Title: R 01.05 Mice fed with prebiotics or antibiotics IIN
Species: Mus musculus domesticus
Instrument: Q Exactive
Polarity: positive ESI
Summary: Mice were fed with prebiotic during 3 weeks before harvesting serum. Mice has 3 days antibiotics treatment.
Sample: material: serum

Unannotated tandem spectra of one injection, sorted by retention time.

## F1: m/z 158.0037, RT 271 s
strong (>30%): 97.0085 106.9928 125.0032
medium (5-30%): 55.9355 78.9980
weak (<5%): 53.0395 70.0660 84.0816 95.0500 112.0765 117.9601 128.9510 130.0085 148.0192

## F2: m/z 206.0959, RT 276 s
strong (>30%): 147.0641 189.0748
medium (5-30%): 118.0661 119.0693 133.0850 145.0849 146.0606 160.0958
weak (<5%): 144.0793 171.0639 188.0710

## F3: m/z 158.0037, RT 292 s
strong (>30%): 97.0085 106.9928 125.0032
medium (5-30%): 55.9354 78.9980 95.0864 148.0192
weak (<5%): 53.0397 84.0816 112.0762 112.1130 120.0245 130.0085 130.0661 158.0040

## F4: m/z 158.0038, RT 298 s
strong (>30%): 97.0085 106.9928 125.0032
medium (5-30%): 55.9354 78.9980 95.0864 130.0086 148.0189
weak (<5%): 56.0505 60.9876 112.0765 120.0242 130.0658 141.0192

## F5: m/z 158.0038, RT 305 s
strong (>30%): 97.0085 106.9928 125.0032
medium (5-30%): 55.9353 78.9980 148.0186
weak (<5%): 112.0767 117.9604 120.0247 128.9509 130.0084 141.0188 158.0033

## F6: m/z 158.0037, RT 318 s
strong (>30%): 97.0085 106.9927 125.0032
medium (5-30%): 55.9354 78.9980 120.0243 130.0088 148.0192
weak (<5%): 58.0661 95.0865 112.0765 112.1123 117.9602 130.0654 158.0039

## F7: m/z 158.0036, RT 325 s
strong (>30%): 97.0085 106.9928 125.0032
medium (5-30%): 78.9980 120.0242 130.0084 130.0658 148.0192
weak (<5%): 55.9354 76.9340 88.0235 98.0612 112.0765 112.1132 117.9605 141.0187 158.0039

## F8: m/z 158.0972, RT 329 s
strong (>30%): 97.0085 106.9927 125.0033 158.0971
medium (5-30%): 55.9354 78.9981 120.0243 130.0087 141.0186 148.0188
weak (<5%): 58.0661 60.9873 70.0662 93.0374 95.0865 112.0763 113.0240 113.0604 117.9609 130.0656

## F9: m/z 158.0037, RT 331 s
strong (>30%): 97.0085 106.9927 125.0032
medium (5-30%): 78.9980 112.0766 120.0242 130.0086 148.0190
weak (<5%): 56.0504 58.0661 76.9340 95.0868 102.0132 112.1125 141.0187 158.0039

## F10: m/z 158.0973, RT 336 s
strong (>30%): 97.0085 106.9928 125.0033 158.0971
medium (5-30%): 55.9354 78.9980 120.0241 130.0084 141.0190 148.0187
weak (<5%): 58.0662 79.0024 112.0761 112.1125 117.9606 130.0658

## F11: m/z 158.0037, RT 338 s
strong (>30%): 97.0085 106.9928 125.0032
medium (5-30%): 78.9981 120.0245 130.0087 148.0197
weak (<5%): 55.9353 99.0127 112.0767 130.0661 130.0867 141.0189 158.0039

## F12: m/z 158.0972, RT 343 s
strong (>30%): 97.0085 106.9928 125.0032 158.0971
medium (5-30%): 78.9980 120.0245 130.0088 141.0188 148.0190
weak (<5%): 55.9355 58.0662 89.0112 95.0864 112.0763 112.1127 117.9604 130.0657 140.0712

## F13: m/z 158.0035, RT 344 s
strong (>30%): 97.0085 106.9928 125.0032
medium (5-30%): 78.9980 120.0243 130.0086 148.0191
weak (<5%): 53.0396 58.0661 60.9874 76.9340 112.0765 112.1126 141.0180 158.0031

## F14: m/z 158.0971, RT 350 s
strong (>30%): 97.0085 106.9928 125.0032 158.0971
medium (5-30%): 55.9354 78.9980 130.0086 141.0191 148.0194
weak (<5%): 56.0504 58.0662 60.9876 112.0763 117.9600 120.0244

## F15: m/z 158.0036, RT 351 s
strong (>30%): 97.0085 106.9928 125.0032
medium (5-30%): 78.9981 112.0763 120.0244 130.0085 148.0191
weak (<5%): 55.9354 58.0661 60.9875 95.0866 112.1133 141.0188 158.0033

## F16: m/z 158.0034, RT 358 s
strong (>30%): 97.0085 106.9928 125.0032
medium (5-30%): 78.9981 130.0085 148.0188
weak (<5%): 112.0765 120.0241 130.0659 141.0186 158.0037

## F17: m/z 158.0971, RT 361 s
strong (>30%): 97.0085 106.9929 125.0032 158.0971
medium (5-30%): 55.9354 78.9979 120.0246 130.0086 141.0186 148.0192
weak (<5%): 53.0397 58.0662 69.0899 76.9338 95.0866 112.0764 117.9601 128.9514

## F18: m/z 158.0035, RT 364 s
strong (>30%): 97.0085 106.9928 125.0032
medium (5-30%): 78.9981 120.0243 130.0087 141.0184 148.0189
weak (<5%): 55.9355 56.0505 58.0661 112.0767

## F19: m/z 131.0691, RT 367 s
strong (>30%): 131.0692
medium (5-30%): 86.0974
weak (<5%): 52.0430 78.8781 94.0967 105.9981 106.8467

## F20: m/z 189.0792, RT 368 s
strong (>30%): 130.0658
medium (5-30%): 55.0189 172.0764

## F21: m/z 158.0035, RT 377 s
strong (>30%): 97.0085 106.9927 125.0031
medium (5-30%): 78.9980 120.0243 130.0087 148.0190
weak (<5%): 55.9354 56.0504 58.0660 112.0762 112.1127 141.0187 158.0030

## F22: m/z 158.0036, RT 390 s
strong (>30%): 97.0086 106.9928 125.0033
medium (5-30%): 68.0728 78.9980 120.0244 130.0086 141.0186 148.0193
weak (<5%): 55.9354 58.0662 63.9107 70.0661 95.0860 112.0765 112.1131 117.9603 130.0657 158.0041

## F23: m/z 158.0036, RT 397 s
strong (>30%): 97.0085 106.9928 125.0032
medium (5-30%): 78.9980 120.0245 130.0085 148.0191
weak (<5%): 55.9353 56.0506 60.9877 112.0763 112.1127 158.0033

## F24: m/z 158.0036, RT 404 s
strong (>30%): 97.0085 106.9929 125.0032
medium (5-30%): 78.9981 120.0243 130.0085 148.0190
weak (<5%): 56.0504 58.0660 86.0975 112.0764 112.1128 130.0654 141.0189 158.0040

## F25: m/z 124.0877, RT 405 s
strong (>30%): 96.0454 112.0401 124.0877
medium (5-30%): 55.0742

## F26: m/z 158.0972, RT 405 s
strong (>30%): 97.0085 106.9927 125.0032 158.0971
medium (5-30%): 55.9354 78.9980 120.0243 130.0088 148.0192
weak (<5%): 53.0396 56.0506 58.0660 84.0818 111.8639 112.0764 113.0242 117.9601 130.0665 141.0185

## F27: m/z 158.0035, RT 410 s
strong (>30%): 97.0085 106.9928 125.0032
medium (5-30%): 78.9979 120.0247 130.0086 148.0193
weak (<5%): 55.9354 58.0660 60.9877 70.0659 90.9483 95.0499 112.0765 141.0193

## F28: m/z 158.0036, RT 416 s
strong (>30%): 97.0085 106.9927 125.0032
medium (5-30%): 78.9980 120.0242 130.0084 148.0189
weak (<5%): 55.9354 60.9875 68.9555 84.0818 109.8615 117.9599 130.0659 141.0179 158.0040

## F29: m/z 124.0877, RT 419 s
strong (>30%): 96.0454 112.0404 124.0876
medium (5-30%): 71.0977 113.0705

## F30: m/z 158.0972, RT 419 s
strong (>30%): 97.0085 106.9928 125.0032 158.0971
medium (5-30%): 55.9354 78.9981 120.0242 130.0082 141.0187 148.0189
weak (<5%): 58.0661 70.0662 72.0455 95.0874 112.0762 112.1130 117.9601 131.0815

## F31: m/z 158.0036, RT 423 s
strong (>30%): 97.0084 106.9927 125.0032
medium (5-30%): 78.9979 120.0241 130.0086 148.0190
weak (<5%): 55.9353 84.0817 102.0141 112.0764 117.9599 141.0185 158.0037

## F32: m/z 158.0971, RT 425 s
strong (>30%): 97.0085 106.9927 125.0032 158.0970
medium (5-30%): 78.9980 120.0243 130.0085 141.0187 148.0188
weak (<5%): 55.9354 56.0505 58.0661 76.9337 112.0762 117.9603

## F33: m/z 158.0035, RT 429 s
strong (>30%): 97.0085 106.9928 125.0032
medium (5-30%): 78.9980 120.0245 130.0085 148.0190
weak (<5%): 55.9354 58.0662 86.0975 112.0764 112.1127 130.0658 141.0189 158.0031

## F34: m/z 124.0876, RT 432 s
strong (>30%): 112.0401 124.0875
medium (5-30%): 72.8788 75.0934 96.0453

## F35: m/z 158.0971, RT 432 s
strong (>30%): 97.0084 106.9927 125.0032 158.0970
medium (5-30%): 78.9980 120.0243 130.0087 141.0188 148.0192
weak (<5%): 55.9353 56.0504 60.0455 95.0865 99.0129 112.0760 112.1133 117.9605 130.0655

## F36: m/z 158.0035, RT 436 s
strong (>30%): 97.0085 106.9928 125.0033
medium (5-30%): 78.9980 120.0243 130.0087 148.0191
weak (<5%): 53.0396 55.9354 58.0662 94.9445 95.0865 112.0765 112.1126

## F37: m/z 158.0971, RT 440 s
strong (>30%): 97.0085 106.9927 125.0031 158.0970
medium (5-30%): 55.9354 78.9979 120.0241 130.0084 141.0185 148.0190
weak (<5%): 53.0397 57.0708 58.0662 76.9338 88.0767 95.0866 112.0764 117.9600 130.0660 131.0814

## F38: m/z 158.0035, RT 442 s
strong (>30%): 97.0085 106.9927 125.0031
medium (5-30%): 78.9978 120.0240 130.0086 148.0193
weak (<5%): 55.9354 56.0505 58.0662 112.1123 130.0657 141.0186 158.0034

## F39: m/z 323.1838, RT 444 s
strong (>30%): 323.1838
medium (5-30%): 55.0552 69.0707 81.0708 95.0859
weak (<5%): 189.1640 207.1746 263.2331 277.1234

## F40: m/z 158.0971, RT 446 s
strong (>30%): 97.0085 106.9928 125.0032 158.0971
medium (5-30%): 55.9354 78.9980 120.0242 130.0085 141.0185 148.0190
weak (<5%): 53.0394 58.0663 72.0454 76.9342 112.0763 112.1128

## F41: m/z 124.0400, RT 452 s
strong (>30%): 124.0399
medium (5-30%): 96.0451 112.0401
weak (<5%): 74.0843

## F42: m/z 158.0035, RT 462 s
strong (>30%): 97.0085 106.9927 125.0032
medium (5-30%): 78.9980 120.0245 130.0088 148.0190
weak (<5%): 53.0397 55.9353 56.0503 57.0709 58.0661 86.0967 95.0861 102.0922 112.0764 112.1137 130.0659 141.0190 158.0041

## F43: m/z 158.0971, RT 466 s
strong (>30%): 97.0084 106.9927 125.0031 158.0969
medium (5-30%): 55.9353 78.9980 120.0241 130.0087 148.0190
weak (<5%): 57.0709 58.0662 76.9339 102.0922 112.1130 117.9603 141.0186

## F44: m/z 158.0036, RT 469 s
strong (>30%): 97.0085 106.9927 125.0032
medium (5-30%): 78.9981 120.0240 130.0082 141.0187 148.0190 158.0040
weak (<5%): 55.0552 55.9353 56.0506 57.0709 58.0661 60.9875 70.0658 95.0862 102.0919 112.0765 112.1128 113.0237 117.9607 131.0814

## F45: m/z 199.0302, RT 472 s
strong (>30%): 74.0974 97.0084 106.9927 125.0032 158.0035
medium (5-30%): 55.9355 78.9978 100.0762 128.9512 130.0089 148.0185 176.0139
weak (<5%): 55.0552 69.0706 81.0706 83.0863 120.0243 135.9458 146.9616 158.9618

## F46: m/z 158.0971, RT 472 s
strong (>30%): 97.0085 106.9927 125.0031 158.0970
medium (5-30%): 78.9980 120.0243 130.0086 141.0187 148.0190
weak (<5%): 55.9353 56.0505 57.0706 58.0661 102.0924 112.0763 112.1127 117.9602

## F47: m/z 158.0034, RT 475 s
strong (>30%): 97.0084 106.9927 125.0031
medium (5-30%): 78.9979 120.0242 130.0084 148.0191
weak (<5%): 55.9354 57.0708 58.0659 60.9874 70.0664 84.0818 112.0768 112.1126 117.9604 141.0189 158.0035

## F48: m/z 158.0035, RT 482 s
strong (>30%): 97.0085 106.9927 125.0032
medium (5-30%): 78.9979 120.0244 130.0085 148.0190
weak (<5%): 55.9353 56.0504 58.0659 86.0972 102.0924 112.0763 130.0657 141.0188 158.0033

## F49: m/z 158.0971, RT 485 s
strong (>30%): 97.0085 106.9927 125.0032 158.0971
medium (5-30%): 78.9980 120.0243 130.0085 141.0187 148.0189
weak (<5%): 55.9355 58.0661 74.9235 76.9342 95.0866 117.9601 130.0651 144.8744

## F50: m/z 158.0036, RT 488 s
strong (>30%): 97.0085 106.9928 125.0032
medium (5-30%): 78.9979 120.0241 130.0084 148.0191
weak (<5%): 55.9353 56.0505 84.0813 89.1209 90.9287 112.0762 112.1127 123.8776 141.0187

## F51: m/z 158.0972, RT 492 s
strong (>30%): 97.0085 106.9928 125.0032 158.0971
medium (5-30%): 55.9353 78.9980 120.0244 130.0084 141.0189 148.0192
weak (<5%): 57.0709 58.0662 70.0660 72.0456 76.9339 84.0818 95.0861 95.8943 112.0765 113.0245 117.9599 140.0713
